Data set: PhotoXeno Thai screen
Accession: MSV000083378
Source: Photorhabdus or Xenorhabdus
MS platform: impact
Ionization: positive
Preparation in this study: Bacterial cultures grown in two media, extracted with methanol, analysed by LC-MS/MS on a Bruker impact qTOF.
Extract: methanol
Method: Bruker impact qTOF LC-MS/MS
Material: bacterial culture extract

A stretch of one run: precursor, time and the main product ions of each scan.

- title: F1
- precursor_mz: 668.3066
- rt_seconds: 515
# M/Z|Abundance %
99.0794|9
102.0666|59
104.0520|7
113.0595|5
115.0744|8
117.0903|16
120.0796|12
124.0801|52
131.0702|8
133.0855|100
134.0892|7
144.0765|22
146.0936|33
155.0986|15
157.1224|5
166.0903|15
168.1067|13
177.1124|40
188.1036|12
190.1210|7
199.1258|6
202.0863|9
203.1180|7
210.1163|7
221.0953|9
221.1385|9
232.1294|5
237.1230|6
247.1436|5
251.1219|19
273.1609|13
279.1167|16
301.1544|29
302.1587|6
368.1647|19
448.2244|8

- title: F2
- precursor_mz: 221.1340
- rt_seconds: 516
# M/Z|Abundance %
97.9672|9
104.0534|8
111.0635|9
117.0688|14
118.0405|8
120.0518|8
121.0645|9
128.0520|9
129.0687|13
129.9682|7
131.0721|8
134.9553|39
135.0426|19
136.0782|7
143.0472|8
146.0594|19
146.0970|14
147.0446|7
149.0235|88
162.9902|9
165.0548|16
165.0713|22
167.0345|11
168.9509|7
171.0939|9
174.0950|12
182.1804|8
189.0694|14
190.0787|12
191.0846|100
192.0066|9
192.0919|25
193.0910|8
203.0845|10
217.0992|9
219.1590|8

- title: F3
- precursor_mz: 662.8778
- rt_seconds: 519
# M/Z|Abundance %
99.0792|8
102.0664|51
111.0719|4
113.0588|4
115.0747|6
117.0903|17
124.0800|49
131.0697|6
133.0853|100
134.0887|3
144.0768|18
146.0931|36
155.0987|22
157.1223|7
166.0900|17
168.1066|19
175.0955|5
177.1120|55
178.1159|5
188.1031|14
190.1211|5
191.7679|4
193.1112|4
199.1246|13
210.1163|10
212.1336|5
219.1227|4
221.1387|19
232.1293|7
243.1509|6
254.1421|9
265.1664|6
276.1569|3
287.1723|3
658.3182|10
659.3231|9

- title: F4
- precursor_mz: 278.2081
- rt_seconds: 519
# M/Z|Abundance %
105.0313|4
105.0682|3
115.0544|3
129.1017|3
131.0844|4
135.0809|2
142.0423|6
145.0821|2
165.0705|3
178.0771|2
189.0693|3
190.0774|7
191.0856|53
192.0930|73
193.0962|13
197.1282|2
202.0782|24
203.0859|22
204.0915|12
205.1003|18
218.1895|3
219.0816|6
220.0882|100
221.0928|14
235.1104|10

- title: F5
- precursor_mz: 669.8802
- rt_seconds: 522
# M/Z|Abundance %
99.0792|10
100.1098|8
102.0666|59
111.0732|5
113.0584|5
115.0744|6
117.0902|28
124.0796|56
129.1011|8
131.0705|7
133.0854|100
134.0887|6
143.1173|6
144.0767|25
146.0934|23
155.0994|12
166.0899|17
168.1073|17
175.0963|8
177.1122|44
182.1177|12
187.1067|5
188.1020|8
190.1215|5
200.1282|9
201.1223|7
210.1169|6
221.1392|16
242.2484|6
253.1550|25
267.1702|5
271.1653|5
329.1791|7
356.2199|5
370.2349|14
665.8749|7

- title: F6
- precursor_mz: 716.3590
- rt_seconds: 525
# M/Z|Abundance %
102.0663|9
115.0740|3
117.0901|5
120.0798|90
121.0833|8
124.0795|12
133.0852|18
144.0763|6
146.0933|5
166.0901|5
168.1068|2
177.1121|7
188.1029|3
192.1018|4
202.0860|14
219.1493|9
220.0967|9
221.1382|3
247.1444|7
251.1385|25
252.1424|5
267.1496|24
268.1534|4
273.1599|5
295.1443|19
296.1469|3
301.1546|100
302.1581|18
319.1652|64
320.1686|13
398.2075|11
438.2384|9
466.2336|48
467.2369|12
468.2396|3
613.3015|4

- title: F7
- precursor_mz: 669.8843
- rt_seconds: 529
# M/Z|Abundance %
99.0795|10
102.0666|29
117.0903|13
124.0796|34
129.1016|13
133.0854|66
143.1175|10
144.0768|10
146.0932|24
155.0988|14
157.1222|8
166.0900|11
168.1071|10
177.1122|38
182.1174|12
186.1491|9
199.1259|10
200.1277|15
214.1435|17
221.1385|14
253.1548|76
254.1572|12
271.1654|41
301.1553|9
329.1824|18
342.2389|38
370.2338|100
371.2367|21
428.2500|9
501.2745|32
502.2779|9
563.3216|13
570.3289|15
570.8303|11
660.8846|11
669.8890|17

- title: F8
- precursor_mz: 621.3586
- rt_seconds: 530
# M/Z|Abundance %
99.0795|10
102.0665|52
117.0903|14
124.0801|60
129.1017|14
131.0698|7
133.0853|100
134.0886|8
144.0766|16
146.0933|37
155.0988|19
157.1227|7
166.0901|17
168.1073|18
175.0966|5
177.1124|46
178.1145|4
182.1180|4
188.1032|12
190.1201|8
199.1251|14
200.1276|6
210.1155|8
214.1431|8
221.1381|18
232.1290|12
243.1525|5
243.1819|6
253.1544|25
265.1655|8
271.1657|12
342.2389|12
370.2336|31
371.2360|7
501.2746|9
521.8029|5

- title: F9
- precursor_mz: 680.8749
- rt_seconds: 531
# M/Z|Abundance %
99.0798|11
102.0666|50
117.0905|20
124.0801|56
133.0855|100
143.1179|8
144.0765|16
146.0932|40
155.0987|21
157.1218|15
166.0900|19
168.1065|20
172.1335|7
177.1123|54
188.1032|15
190.1199|8
199.1249|16
200.1281|10
210.1160|9
212.1329|7
221.1387|23
232.1300|9
253.1546|41
265.1647|10
267.1711|8
271.1658|20
342.2391|14
343.1978|7
370.2330|36
384.2493|11
496.2678|9
501.2739|9
545.8007|10
581.3188|14
581.8204|7
680.8786|46

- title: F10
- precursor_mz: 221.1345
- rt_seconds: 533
# M/Z|Abundance %
95.0469|5
95.0850|7
98.0054|4
103.0503|5
105.0688|6
107.0868|10
115.0514|7
118.9205|20
120.0784|9
120.9188|5
121.0639|18
130.0091|4
131.0790|5
133.0601|5
134.9550|25
135.0432|5
136.0049|7
136.9320|14
138.0719|6
146.0592|10
148.0384|5
149.0215|34
152.0611|5
156.9937|8
160.0594|5
163.1450|5
165.0578|7
165.0701|11
178.0719|8
189.0721|24
190.0765|14
191.0853|100
192.0928|12
193.0950|7
197.0648|9
204.0854|5

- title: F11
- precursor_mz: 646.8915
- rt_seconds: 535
# M/Z|Abundance %
99.0791|11
102.0667|47
115.0746|8
117.0905|24
124.0797|47
131.0701|8
133.0854|100
144.0765|19
146.0928|32
154.0868|6
155.0984|16
157.1216|7
166.0898|16
168.1069|16
177.1123|46
188.1027|19
190.1204|7
199.1262|14
210.1156|7
221.1382|18
225.1235|38
226.1250|6
232.1300|10
243.1344|23
254.1407|5
265.1650|8
301.1548|9
314.2077|20
329.1851|7
342.2018|45
350.2079|9
455.2872|19
456.2891|6
561.3516|7
644.2851|6
646.8945|6

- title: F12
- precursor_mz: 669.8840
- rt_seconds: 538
# M/Z|Abundance %
95.0846|7
99.0794|14
102.0665|71
115.0744|9
117.0904|28
119.0843|26
124.0799|66
129.1012|9
131.0698|11
133.0855|100
134.0876|7
135.0795|8
144.0758|26
146.0933|24
155.0983|23
157.1231|9
166.0904|21
168.1067|10
177.1123|42
178.1153|7
188.1036|11
199.1262|9
200.1270|7
210.1162|9
221.1386|14
232.1280|8
238.2526|35
239.1413|6
239.2578|6
253.1556|14
256.2636|54
257.2658|9
265.1662|6
329.1843|6
356.2192|8
601.2969|7

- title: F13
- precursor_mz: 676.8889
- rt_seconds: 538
# M/Z|Abundance %
99.0792|17
102.0663|50
115.0751|7
117.0905|21
124.0797|56
129.1017|9
131.0697|7
133.0856|100
134.0888|6
144.0752|24
146.0935|25
155.0992|12
157.1224|8
166.0900|16
168.1071|10
177.1123|32
182.1169|10
188.1036|14
196.1328|6
201.1234|8
210.1158|7
214.1435|6
221.1394|10
238.2524|13
253.1546|26
256.2633|17
267.1715|6
271.1660|10
342.2384|7
343.1979|7
370.2342|18
437.1942|7
672.8737|18
673.3795|11
673.8779|11
676.8891|10

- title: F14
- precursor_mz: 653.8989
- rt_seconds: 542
# M/Z|Abundance %
99.0795|16
102.0664|49
115.0745|9
117.0903|18
124.0801|49
129.1012|4
131.0697|8
133.0855|100
134.0892|7
144.0761|18
146.0932|31
155.0986|22
157.1222|13
166.0898|17
168.1073|15
175.0964|5
177.1121|53
188.1029|12
190.1200|8
199.1258|11
200.1281|5
210.1162|10
212.1325|4
221.1385|18
232.1297|8
239.1389|3
243.1522|7
254.1430|6
256.2640|3
265.1647|8
274.2527|4
292.2638|8
309.1912|4
328.2230|7
356.2182|11
469.3027|6

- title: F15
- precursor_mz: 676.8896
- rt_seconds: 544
# M/Z|Abundance %
99.0793|10
102.0663|54
113.0589|6
115.0744|6
117.0903|24
124.0799|58
131.0701|8
133.0853|100
144.0762|15
146.0931|39
155.0988|22
157.1223|6
166.0901|16
168.1070|19
175.0966|6
177.1125|57
178.1156|4
188.1037|10
190.1203|10
193.1115|4
199.1250|18
210.1154|9
212.1335|4
219.1216|4
221.1384|20
226.2526|5
232.1295|9
243.1510|6
244.2635|6
253.1539|5
254.1434|8
256.2637|4
265.1653|9
309.1898|4
370.2331|4
384.2490|5

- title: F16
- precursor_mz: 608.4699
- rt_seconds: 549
# M/Z|Abundance %
101.1064|11
102.0665|31
117.0898|16
124.0801|38
129.1015|100
133.0852|65
136.0749|58
137.0794|16
146.0929|24
155.0992|13
177.1127|24
182.1178|12
185.1651|33
186.1679|20
200.1852|14
213.1610|36
214.1628|30
215.1654|13
227.1759|17
228.1790|20
243.1819|52
249.1603|25
250.1628|23
251.1651|16
277.1537|30
278.1581|40
279.1613|29
328.2493|14
338.3061|11
378.2295|11
391.2441|20
392.2455|23
463.3205|11
505.3286|13
604.3944|13
608.4728|26

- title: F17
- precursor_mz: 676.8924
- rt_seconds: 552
# M/Z|Abundance %
102.0666|18
117.0903|18
124.0799|22
133.0854|49
143.1177|14
144.0767|7
146.0934|15
155.0984|8
166.0903|7
168.1071|8
177.1122|20
186.1492|12
187.1078|8
196.1331|19
214.1441|20
221.1383|7
253.1553|10
267.1706|84
268.1741|14
285.1810|40
286.1845|7
329.1824|14
356.2547|30
357.2573|7
370.2337|7
384.2493|100
385.2529|23
428.2514|8
515.2897|25
516.2925|7
570.3299|24
570.8301|15
571.3315|8
628.3721|6
667.8918|9
676.8972|14

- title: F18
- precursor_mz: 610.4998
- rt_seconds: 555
# M/Z|Abundance %
97.0633|2
99.0796|12
102.0665|63
111.0724|4
113.0588|4
115.0745|8
117.0898|13
124.0800|54
129.1014|15
131.0694|9
133.0851|100
134.0893|4
144.0765|15
146.0931|26
155.0991|14
157.1226|7
159.1013|2
166.0900|12
168.1069|8
175.0960|4
177.1124|32
178.1146|2
188.1028|6
190.1194|4
193.1115|3
199.0930|2
199.1257|4
210.1158|4
212.1339|2
221.1380|6
232.1303|3
243.1816|8
265.1661|2
286.2153|2
608.4734|4
610.5043|6

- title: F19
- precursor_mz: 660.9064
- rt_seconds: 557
# M/Z|Abundance %
99.0796|15
102.0666|46
115.0744|8
117.0902|26
124.0799|50
131.0699|9
133.0855|100
134.0886|6
144.0764|22
146.0934|35
155.0991|21
157.1220|10
166.0903|19
168.1072|16
175.0963|6
177.1123|52
188.1035|13
190.1201|8
199.1256|12
200.1286|6
210.1166|10
221.1389|21
232.1297|6
243.1510|7
253.1548|35
254.1450|6
265.1656|9
271.1654|21
329.1801|6
342.2386|17
370.2336|42
371.2369|12
483.3170|22
561.3514|11
561.8524|8
660.9103|6

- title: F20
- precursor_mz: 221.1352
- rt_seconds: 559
# M/Z|Abundance %
95.0844|14
96.9355|12
99.9667|12
102.9293|16
102.9529|10
102.9704|13
103.0507|12
104.9287|9
107.0485|9
110.0569|10
112.0433|9
116.0076|10
118.0708|10
118.9219|16
120.0545|12
120.0781|16
128.0030|12
134.9564|39
142.1583|11
143.0360|15
144.9961|10
146.0614|26
147.0252|12
149.0224|44
155.0571|12
156.0625|18
160.0534|12
165.0681|25
173.1025|14
174.0926|23
189.0679|20
190.0760|17
191.0851|100
191.1021|17
192.0923|29
203.0860|16

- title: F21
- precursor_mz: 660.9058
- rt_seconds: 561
# M/Z|Abundance %
102.0665|32
117.0901|11
120.0802|23
124.0799|29
133.0855|53
143.1174|16
146.0934|20
168.1075|10
172.1334|10
177.1124|29
182.1174|21
200.1287|19
221.1383|11
237.1234|39
247.1452|11
253.1547|92
253.1905|12
254.1553|12
267.1493|32
271.1655|54
281.1864|73
282.1895|10
295.1447|38
329.1827|16
342.2390|36
370.2339|100
371.2364|20
384.1925|93
385.1947|16
428.2538|29
483.2610|22
483.3172|48
484.3210|14
561.3516|26
561.8528|17
660.9105|16

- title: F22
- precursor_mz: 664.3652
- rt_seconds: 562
# M/Z|Abundance %
102.0665|22
120.0800|100
121.0827|9
124.0800|25
133.0853|39
143.0809|8
143.1174|15
146.0931|13
154.1218|8
172.1337|10
177.1125|15
182.1175|61
187.1076|17
200.1285|12
219.1497|14
237.1238|63
247.1441|19
253.1548|75
253.1909|35
254.1569|11
267.1493|56
268.1529|9
271.1652|33
281.1860|86
282.1895|13
295.1442|43
296.1484|8
329.1823|18
342.2390|16
370.2345|36
371.2370|11
384.1919|46
385.1954|12
428.2530|22
483.2611|10
483.3165|9

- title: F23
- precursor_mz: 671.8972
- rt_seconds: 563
# M/Z|Abundance %
99.0793|6
102.0664|60
115.0749|7
117.0903|32
124.0801|56
131.0703|7
133.0855|100
134.0886|8
144.0757|13
146.0934|41
155.0987|21
166.0902|15
168.1067|22
175.0965|5
175.1325|6
177.1122|43
188.1030|12
190.1212|11
199.1254|15
200.1286|5
210.1153|7
212.1324|9
221.1384|23
232.1298|5
243.1517|5
252.2690|12
253.1542|16
258.2798|6
265.1648|7
270.2788|17
271.1648|12
342.2380|8
370.2343|20
483.3150|8
572.3393|5
671.8989|30

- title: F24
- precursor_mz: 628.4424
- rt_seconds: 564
# M/Z|Abundance %
99.0803|5
102.0665|63
108.0850|3
111.0725|4
113.0586|3
115.0761|5
117.0908|28
124.0799|76
129.1016|82
130.1056|5
131.0699|8
133.0854|100
134.0892|8
144.0768|15
146.0938|28
155.0984|17
166.0898|9
168.1061|9
175.0965|5
175.1331|7
177.1124|38
188.1028|10
190.1199|4
199.1262|6
210.1153|6
221.1378|8
232.1279|4
243.1814|37
244.1846|5
252.2690|11
254.1434|4
254.2472|12
260.1421|4
270.2799|6
626.3392|5
628.4470|19

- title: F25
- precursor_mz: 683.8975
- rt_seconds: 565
# M/Z|Abundance %
102.0665|70
115.0751|9
117.0904|33
119.0854|14
120.0802|19
124.0800|64
131.0692|11
133.0857|100
143.1170|9
144.0774|18
146.0935|31
155.1000|17
166.0901|23
168.1068|13
177.1121|39
187.1074|9
188.1025|16
196.1337|16
199.1246|11
210.1163|7
221.1395|7
237.1235|10
252.2691|48
253.2722|7
267.1703|33
270.2806|62
271.2819|11
285.1805|13
295.1442|9
301.1544|16
384.1931|9
384.2486|10
679.8855|31
680.3853|24
680.8874|15
683.8974|18

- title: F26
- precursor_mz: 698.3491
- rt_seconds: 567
# M/Z|Abundance %
102.0668|8
120.0801|100
121.0833|9
124.0800|6
133.0854|11
174.0916|8
177.1125|4
192.1016|5
202.0862|29
203.0892|4
233.1651|11
237.1235|62
238.1262|8
261.1600|15
267.1495|59
268.1524|12
287.1756|40
288.1789|7
291.1336|6
295.1442|52
296.1473|9
315.1704|98
316.1738|22
333.1819|7
339.1700|4
384.1921|66
385.1953|16
438.2028|5
462.2392|21
463.2421|6
480.2492|9
497.2767|12
498.2805|4
609.3068|4
670.3593|7
698.3535|6

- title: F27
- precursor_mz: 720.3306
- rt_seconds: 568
# M/Z|Abundance %
99.0797|3
102.0668|9
115.0738|1
117.0907|4
120.0801|2
124.0799|10
131.0699|2
133.0856|19
134.0883|1
144.0764|5
146.0927|6
155.0997|2
157.1212|2
166.0903|4
168.1070|2
177.1123|7
188.1021|2
190.1194|2
210.1171|2
221.1382|2
232.1289|1
309.1580|1
315.1708|1
355.1644|2
437.1946|2
456.2278|3
502.2324|9
503.2327|2
519.2585|1
603.2937|4
604.2961|1
649.2998|15
650.3024|6
651.3033|1
676.3101|2
720.3351|100

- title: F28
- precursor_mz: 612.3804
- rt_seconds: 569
# M/Z|Abundance %
99.0794|15
102.0665|53
111.0728|3
113.0580|3
115.0743|8
117.0903|21
124.0801|59
131.0698|7
133.0855|100
134.0890|6
144.0764|14
146.0932|34
155.0988|23
157.1223|10
166.0903|16
168.1065|16
175.0967|3
177.1125|49
178.1162|4
188.1033|11
190.1201|7
199.1252|9
210.1167|9
212.1322|5
214.1440|5
221.1384|17
232.1294|9
243.1509|6
253.1553|5
254.1438|3
265.1653|7
342.2389|4
370.2344|11
371.2351|3
483.3161|5
505.8161|3

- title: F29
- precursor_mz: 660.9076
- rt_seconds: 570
# M/Z|Abundance %
99.0795|19
102.0665|49
115.0750|8
117.0901|24
124.0799|48
131.0696|7
133.0855|100
134.0892|7
143.1177|7
144.0762|17
146.0933|29
155.0986|19
157.1221|16
166.0904|17
168.1070|15
177.1123|45
182.1176|8
188.1031|13
190.1201|7
199.1253|11
200.1291|6
210.1167|10
221.1385|17
232.1298|6
253.1547|33
265.1654|7
271.1652|20
329.1821|8
342.2387|16
370.2339|42
371.2367|10
483.3172|22
484.3218|6
561.3518|10
561.8517|6
660.9130|7

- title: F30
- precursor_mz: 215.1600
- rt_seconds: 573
# M/Z|Abundance %
97.0392|8
97.0607|10
98.0580|35
103.0504|9
104.0521|9
109.0241|8
109.9917|9
111.0365|19
114.9660|8
115.0528|25
116.0610|17
118.0643|9
120.0794|12
122.9990|12
127.0831|8
128.0634|18
128.9734|10
132.0418|8
133.0847|11
134.9554|11
135.0876|10
141.0697|10
142.0426|13
143.0869|15
146.0590|17
154.0743|14
155.0595|8
165.0504|8
165.0678|9
185.0698|12
190.0773|12
191.0857|100
191.1103|11
192.0905|17
198.0917|9
209.1172|12

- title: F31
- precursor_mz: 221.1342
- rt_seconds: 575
# M/Z|Abundance %
95.0849|11
104.0538|10
114.0353|11
115.0041|20
115.0525|21
116.0557|7
117.0548|8
118.9956|17
119.0477|10
120.0786|9
122.9408|7
129.0706|11
130.9632|10
131.0476|11
133.0664|12
134.0729|8
134.9547|24
135.9304|12
135.9723|7
146.0936|14
149.0262|13
151.1090|10
165.0711|28
174.0893|18
176.0809|9
178.9540|8
189.0715|16
190.0691|9
191.0022|30
191.0853|100
192.0255|11
192.0901|36
193.1372|8
202.0737|20
207.0316|15
209.0298|10

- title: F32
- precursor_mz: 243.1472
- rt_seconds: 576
# M/Z|Abundance %
96.0805|15
97.1002|31
98.0592|28
103.0542|30
105.0325|18
105.0701|28
109.0998|16
116.9692|13
118.9203|33
120.0806|100
121.0803|22
128.0613|16
128.1193|17
129.0699|17
131.0531|22
134.9189|17
134.9798|13
136.9311|52
137.0693|27
138.0539|16
143.0916|17
151.0053|16
153.0650|21
153.8954|15
154.0728|61
154.9383|15
164.0197|13
168.0571|17
169.0013|16
186.9272|18
196.0798|16
197.0698|14
200.1070|13
211.1192|15
240.2646|27
241.2720|16

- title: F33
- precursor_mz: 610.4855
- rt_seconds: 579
# M/Z|Abundance %
99.0799|6
101.1060|5
102.0664|55
111.0714|4
113.0595|3
115.0743|4
115.0854|4
117.0898|21
124.0798|37
129.1015|100
130.1051|5
131.0720|3
133.0854|64
136.0762|3
144.0758|14
146.0932|28
155.0988|10
166.0895|10
168.1075|7
175.1320|6
177.1116|25
188.1036|8
199.1809|4
221.1384|4
227.1764|4
232.1312|5
243.1818|63
244.1849|7
253.1528|5
254.1435|3
268.2658|4
277.1531|7
340.3224|6
370.2357|4
390.2364|5
610.4906|31

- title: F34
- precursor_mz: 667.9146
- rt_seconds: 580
# M/Z|Abundance %
99.0797|7
102.0665|46
115.0755|6
117.0902|27
124.0801|47
131.0695|9
133.0854|100
143.1171|9
144.0766|16
146.0935|34
155.0988|21
166.0899|12
168.1071|15
175.0961|7
175.1333|7
177.1122|44
188.1040|10
190.1196|12
199.1253|11
200.1281|7
214.1441|5
221.1384|14
253.1549|20
265.1642|7
267.1712|17
271.1654|13
285.1806|7
342.2383|8
356.2539|6
370.2346|26
371.2386|5
384.2484|14
483.3175|11
497.3330|7
536.8223|8
572.3424|12

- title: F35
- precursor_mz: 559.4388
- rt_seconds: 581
# M/Z|Abundance %
102.0665|100
104.0524|20
109.1003|5
111.0706|5
117.0901|22
124.0801|74
129.1017|17
130.0863|25
131.0875|8
133.0852|96
144.0732|9
146.0935|29
147.1122|48
155.0986|10
166.0900|5
168.1057|10
175.1045|9
175.1331|6
177.1126|38
178.1156|6
185.0915|9
188.1005|6
190.1195|6
199.1243|10
203.1018|10
210.1160|6
244.2633|10
263.2370|6
278.1499|8
280.2645|29
298.1761|8
306.2882|7
326.2413|7
357.3483|10
384.2930|6
532.3846|14

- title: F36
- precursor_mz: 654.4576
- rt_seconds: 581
# M/Z|Abundance %
99.0796|9
101.0952|2
102.0662|67
111.0718|4
113.0591|5
115.0745|8
117.0901|18
124.0802|63
129.1021|3
131.0694|9
133.0854|100
134.0885|4
144.0764|13
146.0929|32
147.0998|2
149.0842|3
155.0988|17
157.1225|4
166.0901|10
168.1068|15
175.0956|3
175.1332|2
177.1122|33
178.1158|2
188.1034|8
190.1211|7
199.1247|7
210.1167|6
212.1346|3
221.1192|3
221.1384|9
232.1293|4
243.1818|2
253.1520|2
254.1410|3
265.1638|3

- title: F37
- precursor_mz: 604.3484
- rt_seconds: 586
# M/Z|Abundance %
99.0792|12
102.0666|69
111.0714|5
113.0592|4
115.0744|8
117.0904|23
120.0796|4
124.0799|68
131.0692|7
133.0853|100
134.0885|4
144.0767|15
146.0932|27
155.0985|16
157.1227|8
166.0897|16
168.1066|13
175.0965|3
175.1319|3
177.1120|40
178.1161|5
188.1026|10
190.1221|4
199.0943|3
199.1254|7
210.1155|7
213.1604|3
221.1383|7
232.1298|5
233.1657|4
261.1588|5
265.1639|3
328.2265|6
392.2022|3
601.8478|3
602.0148|3

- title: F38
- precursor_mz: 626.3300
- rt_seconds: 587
# M/Z|Abundance %
99.0798|11
101.0587|3
102.0664|56
103.0725|2
111.0723|3
113.0588|4
115.0746|8
117.0901|25
124.0802|58
131.0698|5
133.0853|100
134.0882|7
144.0764|22
146.0933|29
149.0835|3
155.0983|11
157.1222|6
166.0896|16
168.1068|10
175.0948|3
175.1326|4
177.1122|35
178.1157|3
188.1036|10
190.1205|5
193.1106|3
199.0938|3
199.1251|4
210.1162|7
221.1383|8
232.1300|4
254.1425|2
265.1649|2
626.3336|5

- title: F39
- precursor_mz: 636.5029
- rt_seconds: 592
# M/Z|Abundance %
99.0789|5
101.1067|4
102.0665|61
111.0720|4
113.0585|6
115.0747|7
117.0902|19
124.0799|55
129.1015|100
130.1044|7
131.0702|7
133.0853|93
134.0891|6
144.0763|10
146.0930|31
149.0844|3
155.0987|16
157.1222|4
166.0898|14
168.1079|10
175.0966|3
175.1326|6
177.1121|41
178.1144|4
188.1032|11
190.1212|5
193.1129|4
198.2219|4
199.1259|6
210.1161|4
221.1379|8
232.1289|3
243.1814|52
244.1849|8
366.3360|5
636.5049|33

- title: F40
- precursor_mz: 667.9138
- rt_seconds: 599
# M/Z|Abundance %
99.0794|12
102.0665|45
115.0746|10
117.0901|25
124.0799|55
131.0694|9
133.0854|100
134.0885|5
143.1177|8
144.0764|15
146.0934|32
155.0988|18
157.1221|11
166.0904|15
168.1067|16
175.1332|5
177.1125|50
188.1035|10
190.1199|9
196.1335|6
199.1248|14
210.1163|9
214.1435|8
221.1383|16
232.1296|6
265.1646|7
267.1702|31
285.1815|21
329.1825|7
356.2543|12
384.2495|35
385.2537|8
497.3325|17
561.3505|10
561.8520|8
667.9186|7
